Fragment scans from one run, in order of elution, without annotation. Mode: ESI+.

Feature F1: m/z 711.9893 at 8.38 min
strong (>30%): 103.0457 117.0966 157.1099 175.1378 186.1283 233.1773 361.1900 419.2293 447.2939 593.3567 651.3973 708.4753 708.7936 708.9813 709.1244 709.4587 709.7945
medium (5-30%): 87.0511 108.0923 115.0825 131.0768 147.0683 205.1152 291.2217 313.2013 371.2451 389.2514 390.2589 477.2668 487.3269 535.3017 652.3986 685.4611 685.9658 707.9811 710.4328

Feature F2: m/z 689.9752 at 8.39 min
strong (>30%): 103.0449 117.0981 157.1092 157.1276 175.1369 186.1303 233.1773 389.2549 433.2445 549.3314 663.4505 665.4099 686.4570
medium (5-30%): 81.0385 87.0504 133.0912 161.0879 313.2050 331.2151 375.2075 447.2950 491.2852 492.2888 505.3392 506.3341 563.3752 607.3671 630.0807 630.4174 663.9503 666.4225 686.9489 688.4118

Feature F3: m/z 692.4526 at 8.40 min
strong (>30%): 692.4521
medium (5-30%): 117.0975
weak (<5%): 81.0390 99.0874 103.0465 115.0838 117.0629 133.0907 157.1242 175.1384 177.1220 186.1301 215.1740 233.1758 313.1992 317.1660 331.2125 371.2478 375.2020 389.2527 433.2428 447.2925 491.2864 505.3371 545.3699 549.3232 550.3325 563.3775 607.3732 635.0968 663.4505 665.4036 689.4478 690.4496

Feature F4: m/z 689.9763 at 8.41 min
strong (>30%): 103.0465 115.0809 117.0983 133.0884 157.1260 161.0861 175.1373 186.1321 233.1788 375.2035 389.2587 433.2426 447.2980 491.2799 549.3278 607.3646 663.9508 686.4671 686.9639
medium (5-30%): 81.0399 87.0512 99.0890 159.1446 234.1831 240.9210 291.2231 313.2055 331.2122 435.2585 630.0808 630.4136 635.0905 663.4453 665.4254 687.4627

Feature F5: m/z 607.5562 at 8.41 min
strong (>30%): 369.3546
medium (5-30%): 95.0923 109.1078 121.1064 123.1237 135.1227 137.1378 149.1384 163.1541 175.1511 177.1692 179.1848 189.1683 191.1845 203.1844 205.1987 215.1835 217.2003 219.2158 243.2140 257.2307 259.2464 285.2633 287.2794 370.3585 606.0499
weak (<5%): 111.1233 117.0978 147.1223 151.1531 161.1362 229.1996 233.2315 273.2620 286.2654 313.2941

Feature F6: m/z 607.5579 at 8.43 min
strong (>30%): 369.3540 370.3589
medium (5-30%): 81.0771 109.1075 121.1068 123.1227 135.1234 137.1373 149.1382 161.1362 163.1533 175.1528 177.1694 179.1845 189.1691 191.1850 203.1846 205.2003 215.1858 217.1989 229.1985 243.2147 257.2298 259.2464 285.2622 287.2740 606.0501
weak (<5%): 95.0937 117.0975 133.1069 147.1213 219.2141 245.2318 258.2329 273.2597 389.2519

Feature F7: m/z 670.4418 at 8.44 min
strong (>30%): 670.4399
medium (5-30%): 117.0957
weak (<5%): 87.0534 99.0874 115.0825 117.0598 133.0910 157.1069 157.1271 175.1382 176.1423 186.1128 186.1314 215.1336 233.1791 273.1906 313.2023 331.2130 371.2364 389.2188 389.2543 447.2775 505.3020 545.3686 563.3387 615.4044 616.0730 621.3811 641.4331 641.9391 668.0506

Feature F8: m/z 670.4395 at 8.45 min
strong (>30%): 670.4395
medium (5-30%): 117.0978
weak (<5%): 87.0509 89.0679 99.0862 115.0840 117.0596 118.1004 157.1087 175.1044 175.1379 186.1294 233.1821 255.1617 313.1985 331.1823 331.2141 389.2156 389.2517 447.2623 447.2926 487.3322 505.3027 563.3441 610.0766 621.3889 622.3958 641.4395 641.9372 642.4458 667.4620 668.0596

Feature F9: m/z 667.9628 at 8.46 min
strong (>30%): 117.0971 175.1387 664.7674 665.1006 665.4336 665.7694
medium (5-30%): 81.0369 99.0855 115.0811 117.0610 118.1013 157.1113 157.1272 175.1000 176.1431 177.1157 186.1181 215.1523 233.1795 313.1991 331.1745 389.2202 447.2574 447.2974 505.2971 563.3403 564.3400 610.4058 621.3871 641.4396 641.9370 664.4509 664.9574

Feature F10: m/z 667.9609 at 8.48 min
strong (>30%): 117.0980 175.1379 664.7656 665.0985 665.4346
medium (5-30%): 81.0385 99.0864 115.0798 117.0604 133.0909 157.1285 186.1137 186.1307 233.1789 255.1553 331.1793 331.2082 389.2205 389.2534 447.2603 487.3259 505.2948 563.3467 564.3445 610.0727 610.4106 621.3851 641.4377 641.9407 642.4426 664.4624 664.9531 665.0437 665.7663 666.1025 666.4039

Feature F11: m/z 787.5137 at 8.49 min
strong (>30%): 787.5145
medium (5-30%): 117.0970 175.1373
weak (<5%): 87.0505 99.0872 103.0454 115.0814 131.0765 133.0908 157.1105 157.1278 158.0801 186.1303 215.1512 233.1789 235.1210 255.1623 313.2010 331.2179 333.1596 369.3499 371.2433 389.2524 391.1965 429.2847 447.2956 449.2357 505.3379 507.2793 563.3793 565.3162 621.4155 623.3646 681.4072 739.4462 740.4490

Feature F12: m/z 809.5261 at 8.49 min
strong (>30%): 809.5267
medium (5-30%): 117.0970 175.1386 233.1784 369.3546
weak (<5%): 87.0505 99.0864 103.0466 115.0809 131.0775 133.0942 157.1093 157.1273 180.0940 186.1291 215.1498 244.1702 285.2628 313.2033 331.2118 370.3545 371.2452 377.1835 389.2495 447.2972 493.2645 551.3144 563.3746 609.3441 621.4200 667.3867 725.4288 783.4716 784.4697 807.0610 807.5579

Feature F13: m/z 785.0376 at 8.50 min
strong (>30%): 117.0968 157.1287 175.1377 389.2537 781.5218
medium (5-30%): 87.0508 99.0871 103.0467 108.0924 115.0838 131.0787 133.0936 157.1089 177.1189 186.1286 207.1268 215.1501 233.1789 235.1235 245.1430 331.2153 333.1544 371.2480 390.2592 391.1967 392.1999 447.2899 449.2350 505.3327 565.3214 623.3611 681.3976 739.4395 781.0241 782.0300 782.5237

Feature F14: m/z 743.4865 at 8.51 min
strong (>30%): 743.4866
medium (5-30%): 117.0974 175.1382
weak (<5%): 87.0495 99.0866 103.0447 108.0924 115.0811 131.0757 157.1111 157.1270 186.1292 233.1791 255.1621 313.2038 331.2132 361.1862 389.2532 390.2628 419.2272 447.2951 448.2994 477.2722 505.3412 506.3440 535.3100 563.3741 593.3555 594.3533 651.3936 679.4590 709.4363 710.4415 737.5022

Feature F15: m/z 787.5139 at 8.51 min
strong (>30%): 787.5134
medium (5-30%): 117.0971 175.1390
weak (<5%): 87.0513 99.0877 103.0446 108.0924 115.0816 137.1134 157.1107 157.1280 158.0805 177.1207 186.1276 215.1513 233.1796 244.1742 313.2039 331.2159 333.1526 389.2545 391.1990 447.2953 449.2364 450.2401 487.3209 505.3353 507.2767 563.3809 565.3202 623.3635 681.4017 682.4143 739.4460 740.4517 758.5063

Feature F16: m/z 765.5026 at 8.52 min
strong (>30%): 765.5007
medium (5-30%): 117.0973
weak (<5%): 87.0497 99.0873 103.0456 108.0950 115.0823 157.1104 157.1283 165.0883 175.1378 176.1409 186.1311 215.1501 233.1793 291.2213 313.2000 331.2124 347.1693 389.2533 405.2123 447.2948 463.2488 505.3333 506.3447 521.2977 563.3759 579.3351 637.3730 638.3782 695.4189 696.4202 736.4883 753.4583 754.4664

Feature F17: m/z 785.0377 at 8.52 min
strong (>30%): 117.0975 175.1382 233.1790 781.0190 781.5276 782.0297
medium (5-30%): 87.0510 99.0884 103.0458 108.0902 115.0820 133.0920 157.1093 157.1276 158.0808 186.1268 215.1469 235.1229 255.1639 313.1998 331.2132 333.1518 371.2426 389.2545 391.1988 447.2967 505.3329 507.2766 565.3256 566.3221 623.3703 681.4047 739.4479 740.4489 758.5093 782.5261

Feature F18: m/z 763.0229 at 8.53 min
strong (>30%): 103.0454 115.0819 117.0974 175.1370 215.1514 233.1789 313.2036 389.2570 447.2941 505.3381 637.3845 695.4169 759.5146 760.0143
medium (5-30%): 99.0857 108.0940 131.0779 133.0898 157.1264 165.0878 186.1296 191.0984 249.1351 331.2134 347.1731 390.2584 405.2092 463.2562 521.2934 563.3792 579.3396 621.4146 753.4672 754.4659 759.0074 759.4266

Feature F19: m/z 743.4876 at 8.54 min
strong (>30%): 743.4863
medium (5-30%): 117.0972 175.1385
weak (<5%): 81.0388 87.0508 99.0864 103.0455 115.0820 147.0686 157.1096 157.1267 186.1302 205.1123 215.1487 233.1790 255.1581 313.2033 331.2143 361.1860 371.2402 389.2550 419.2259 429.2899 447.2988 448.2993 477.2688 487.3296 505.3382 506.3407 535.3100 563.3743 593.3514 621.4097 651.3948 709.4351 710.4348

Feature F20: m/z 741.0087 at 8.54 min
strong (>30%): 117.0972 157.1075 157.1285 175.1380 361.1863 389.2534 593.3504 651.3933 737.4959
medium (5-30%): 87.0524 99.0865 103.0462 108.0919 115.0831 137.1125 147.0695 166.1344 186.1290 205.1113 233.1770 255.1575 313.2017 331.2126 371.2427 419.2253 438.2933 447.2971 477.2705 505.3368 535.3082 563.3762 621.4251 709.4340 710.4324 737.9923 738.5052

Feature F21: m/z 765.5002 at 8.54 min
strong (>30%): 765.5002
medium (5-30%): 117.0973 175.1377
weak (<5%): 81.0374 87.0516 99.0871 103.0466 115.0823 131.0760 157.1101 157.1258 163.1027 186.1283 194.1082 233.1802 244.1688 273.1884 313.2014 331.2131 347.1708 371.2442 389.2532 405.2084 406.2103 429.2852 447.2941 463.2502 505.3328 521.2988 579.3398 637.3840 695.4201 696.4189 753.4608 754.4625 763.4988

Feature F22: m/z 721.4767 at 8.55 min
strong (>30%): 721.4744
medium (5-30%): 117.0975 175.1381
weak (<5%): 87.0513 99.0873 103.0454 108.0920 115.0814 157.1081 157.1276 161.0856 186.1310 215.1495 233.1799 273.1919 291.2186 313.2004 331.2127 371.2445 375.2022 376.2024 389.2561 433.2456 447.2967 448.3043 491.2837 492.2918 505.3398 549.3248 550.3298 607.3673 665.4124 692.4734 692.9771 718.4556 718.7866

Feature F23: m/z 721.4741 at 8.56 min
strong (>30%): 721.4749
medium (5-30%): 117.0976
weak (<5%): 87.0509 99.0881 103.0459 108.0914 115.0816 133.0915 157.1098 157.1270 161.0870 175.1377 186.1304 215.1478 233.1788 255.1621 291.2197 313.2036 331.2109 371.2419 375.2010 389.2520 433.2415 447.2926 491.2835 492.2838 505.3417 549.3282 563.3758 607.3655 664.1047 665.4119 692.4627 693.4750 718.1245 718.4689

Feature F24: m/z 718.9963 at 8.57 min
strong (>30%): 103.0451 117.0968 157.1090 157.1286 175.1374 186.1304 233.1778 375.2006 389.2551 433.2446 447.2958 549.3237 607.3669 715.4715
medium (5-30%): 81.0400 99.0879 108.0925 115.0817 133.0920 161.0852 176.1430 219.1257 244.1711 255.1577 291.2207 313.2016 331.2124 390.2560 491.2858 505.3390 563.3807 665.4088 692.4676 692.9732 715.9921

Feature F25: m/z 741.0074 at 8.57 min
strong (>30%): 99.0866 117.0977 157.1122 157.1244 175.1377 186.1289 233.1810 389.2558 419.2210 447.2980 467.3076 505.3335 737.4962 738.0026
medium (5-30%): 103.0462 115.0812 147.0728 205.1105 244.1681 313.2015 361.1848 371.2428 438.2944 477.2719 487.3250 496.3320 563.3829 593.3494 621.4148 651.3911 652.3933 679.4561 709.4351 714.9804 737.0007 738.5078

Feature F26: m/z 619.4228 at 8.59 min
strong (>30%): 117.0975 133.0915 175.1384 331.2136 389.2532 447.2961 563.3798
medium (5-30%): 87.0497 115.0825 144.0841 177.1175 233.1807 299.1435 313.2047 368.2084 448.2978 481.2694 484.2974 487.3250 505.3427 506.3409 539.3078 583.4009 597.3524 616.3969 617.3869 617.4727

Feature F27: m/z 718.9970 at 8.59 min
strong (>30%): 99.0880 103.0459 115.0820 117.0973 157.1122 157.1270 175.1408 186.1290 233.1802 313.2026 375.2010 389.2560 433.2388 447.2947 491.2876 665.4093 715.4879
medium (5-30%): 108.0932 118.1009 137.1146 161.0874 219.1227 255.1609 371.2415 549.3372 563.3761 607.3707 658.7698 666.4152 692.4744 692.9641 715.4155 715.9825 716.4402 717.4675

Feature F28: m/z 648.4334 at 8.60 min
strong (>30%): 612.4178 648.4292
medium (5-30%): 99.0864 115.0852 117.0979 131.0773 133.0928 157.1308 175.1398 233.1801 337.2394 353.2325 371.2450 389.2535 441.2438 447.2971 505.3288 519.3217 563.3769 590.7313 591.0590 612.9161 613.4192 641.0566 645.0812 645.4199 645.4790 646.4734
weak (<5%): 144.0830 157.1126 255.1531 331.2137 487.3195 507.3385 613.9267 645.7415

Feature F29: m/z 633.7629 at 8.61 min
strong (>30%): 117.0978 157.1083 157.1290 175.1388 233.1799 389.2562 447.2989 505.3349 563.3824 630.4117 631.4130
medium (5-30%): 87.0497 89.0682 115.0835 133.0937 144.0844 314.2098 331.2130 371.2438 390.2620 419.2415 429.2929 445.2776 448.3021 503.3089 506.3368 525.2914 535.3393 564.3431 564.3818 583.3419 621.4180 622.4124 631.4687

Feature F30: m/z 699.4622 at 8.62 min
strong (>30%): 699.4622
medium (5-30%): 117.0982
weak (<5%): 87.0524 99.0879 115.0819 117.0606 133.0916 157.1097 157.1281 175.1397 177.1178 186.1289 233.1809 313.1651 313.2019 368.2160 371.2393 389.2214 389.2527 429.2849 447.2604 477.2951 505.2943 505.3367 506.3031 563.3430 564.3467 621.3822 639.4308 639.7620 670.4628 670.9557 679.4268 681.4401 696.4460 697.4214

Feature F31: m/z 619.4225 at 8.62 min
strong (>30%): 117.0971 133.0918 175.1403 233.1781 313.2039 389.2547 447.2924 481.2622 539.3005 597.3468
medium (5-30%): 81.0418 115.0804 177.1176 331.2098 429.2912 455.2761 455.7764 505.3321 506.3358 513.3156 513.8232 542.3403 563.3792 583.3929 616.0815 616.3986 617.3803

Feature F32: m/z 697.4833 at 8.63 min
strong (>30%): 117.0977 175.1376 389.2521 447.2573 505.3042 670.4605
medium (5-30%): 89.0664 99.0878 115.0836 117.0608 133.0921 157.1084 157.1279 175.1031 177.1192 186.1324 233.1818 291.2124 313.2039 331.1755 371.2414 389.2237 447.2968 448.2630 563.3459 621.3844 622.4033 639.4210 639.7617 670.9539 679.4335 681.4291 694.4512 695.4552

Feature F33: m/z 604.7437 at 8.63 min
strong (>30%): 117.0975 133.0918 175.1375 313.2050 331.2141 369.3557 385.3521 389.2523 447.2943 448.3003 495.2844 505.3311 553.3229 563.3744
medium (5-30%): 89.0667 99.0858 157.1277 177.1176 367.3411 371.2407 403.3593 437.2342 462.2794 491.3054 506.3391 601.4009

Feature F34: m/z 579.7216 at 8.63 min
strong (>30%): 576.7130 577.0472 577.3795 577.7164
medium (5-30%): 87.0528 103.0468 117.0986 175.1385 233.1812 255.1586 313.1996 331.2099 363.1662 389.2560 421.2053 425.2446 429.2819 447.2961 505.3398 512.3105 537.2888 563.3783 567.3398 577.2834 578.0543

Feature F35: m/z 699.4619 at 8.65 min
strong (>30%): 699.4608
medium (5-30%): 117.0972 175.1383
weak (<5%): 81.0392 87.0515 99.0880 117.0621 133.0933 157.1084 157.1302 186.1282 233.1788 313.2018 331.1745 331.2095 371.2437 389.2224 389.2487 429.2847 447.2586 447.2959 448.2844 505.2955 505.3379 563.3600 621.3828 622.3936 639.4267 670.4557 670.9573 671.4658 679.4260 680.4313 696.2225 696.4247 697.0887

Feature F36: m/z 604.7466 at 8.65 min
strong (>30%): 117.0974 133.0943 175.1389 233.1788 331.2118 375.2196 389.2527 437.2368 447.2978 505.3374 520.3239 553.3160 563.3795
medium (5-30%): 89.0674 108.0922 115.0821 135.1240 144.0828 313.2016 367.3411 369.3559 371.2463 390.2531 429.2796 462.2849 491.3040 495.2819 506.3528 601.3884 601.7157

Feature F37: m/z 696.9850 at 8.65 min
strong (>30%): 117.0970 175.1377 389.2537 447.2565 505.2976 505.3357 563.3396 670.4570 670.9611
medium (5-30%): 81.0394 87.0514 89.0680 99.0875 115.0813 117.0610 133.0935 157.1269 175.1037 177.1192 186.1313 215.1503 233.1777 244.1702 291.2239 313.2084 331.2108 371.2345 389.2250 563.3829 621.3792 639.7610 679.4287 689.7495 693.4698 693.9785 695.4350

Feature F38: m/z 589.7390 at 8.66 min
strong (>30%): 117.0962 133.0898 175.1374 313.2039 331.2206 389.2538 390.2557 440.2704 447.2955 469.2939 505.3394 556.3515 563.3767 567.3340 586.7189 587.3875
medium (5-30%): 87.0520 115.0825 177.1196 371.2406 393.2135 498.3169 509.2901 527.3430 586.3907 587.0441 587.3469 587.5540

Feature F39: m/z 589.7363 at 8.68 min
strong (>30%): 117.0975 133.0916 331.2122 389.2584 393.2129 447.2943 451.2550 505.3387 563.3769 567.3374 586.7125 587.0497 587.5511
medium (5-30%): 157.1083 175.1369 255.1612 313.2007 371.2393 390.2578 411.2486 440.2727 440.7675 448.2981 498.8124 509.3002 586.3788

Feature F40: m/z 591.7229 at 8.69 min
strong (>30%): 591.7230
medium (5-30%): 117.0949 175.1369 313.2018 331.2138 371.2455 389.2545 393.2082 447.2908 448.2984 498.3119 505.3405 509.2947 563.3773 567.3374 589.0328
weak (<5%): 99.0882 115.0824 133.0903 144.0819 166.0951 255.1556 343.1710 440.2733 469.2896 527.3397 527.8323 588.7011 589.3761

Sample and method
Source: Mus musculus
MS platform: impact
Run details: material: feces; treatment: Trypanosoma cruzi infection (CL+Luc); health: Chagas disease (infected); latitude and longitude as deposited: 32.84 N, 117.26 W; time: day 35 post-infection; extract: 50% methanol; infection phase: post; method: LC-MS C18 positive ESI, maXis Impact
